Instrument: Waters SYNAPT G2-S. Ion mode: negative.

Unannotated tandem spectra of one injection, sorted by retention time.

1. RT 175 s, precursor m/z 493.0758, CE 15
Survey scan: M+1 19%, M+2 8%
LARGE: 187.007,319.190
SMALL: 107.051,113.024,188.009,193.036,275.200,320.194

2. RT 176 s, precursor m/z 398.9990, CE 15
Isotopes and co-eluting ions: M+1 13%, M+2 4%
LARGE: 107.050,187.007,188.009,189.003
SMALL: 79.957,108.053

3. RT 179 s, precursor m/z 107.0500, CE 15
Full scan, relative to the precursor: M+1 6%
LARGE: 97.361,107.050

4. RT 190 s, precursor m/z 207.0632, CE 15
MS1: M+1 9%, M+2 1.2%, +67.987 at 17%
LARGE: 123.044,139.079,150.035,161.057,163.068,165.055,171.964,190.955,207.066

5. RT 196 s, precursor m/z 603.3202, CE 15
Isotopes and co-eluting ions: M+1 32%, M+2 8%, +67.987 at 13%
LARGE: 86.025,107.052,165.057,167.949,172.101,178.010,193.034,210.051,217.049,244.060,264.085,299.061,301.061,376.086,383.126,398.113,401.452,407.855,413.922,418.065,428.019,457.073,467.173,483.015,496.601,524.979,560.216,561.239

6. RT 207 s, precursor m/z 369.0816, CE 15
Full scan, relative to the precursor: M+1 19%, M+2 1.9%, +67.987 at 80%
LARGE: 96.963,109.029,121.031,121.063,126.101,132.059,135.045,141.074,145.067,165.090,172.207,184.977,186.881,205.018,207.064,216.046,219.058,233.864,240.995,247.174,259.106,261.088,266.107,268.138,272.947,290.138,291.160,339.698

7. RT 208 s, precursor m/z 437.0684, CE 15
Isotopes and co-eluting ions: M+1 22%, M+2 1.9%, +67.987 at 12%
LARGE: 95.015,101.922,113.026,135.045,145.929,149.062,164.942,175.025,202.011,210.073,279.871,286.831,298.077,309.102,320.783,390.334,403.989
SMALL: 109.026,144.060,204.107,218.139,244.107,245.054,255.116,263.134,295.015,296.188,360.002

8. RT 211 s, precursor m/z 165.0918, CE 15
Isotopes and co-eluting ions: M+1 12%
LARGE: 147.888

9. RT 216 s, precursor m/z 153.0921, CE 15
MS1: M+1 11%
LARGE: 153.091

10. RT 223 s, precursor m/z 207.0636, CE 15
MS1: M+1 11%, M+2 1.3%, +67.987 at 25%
LARGE: 101.006,161.059,179.016,207.061
SMALL: 76.971,90.974,102.126,179.070

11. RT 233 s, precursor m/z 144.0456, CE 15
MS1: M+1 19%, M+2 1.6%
LARGE: 103.052,144.048

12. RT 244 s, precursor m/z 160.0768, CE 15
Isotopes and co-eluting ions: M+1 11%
LARGE: 143.889
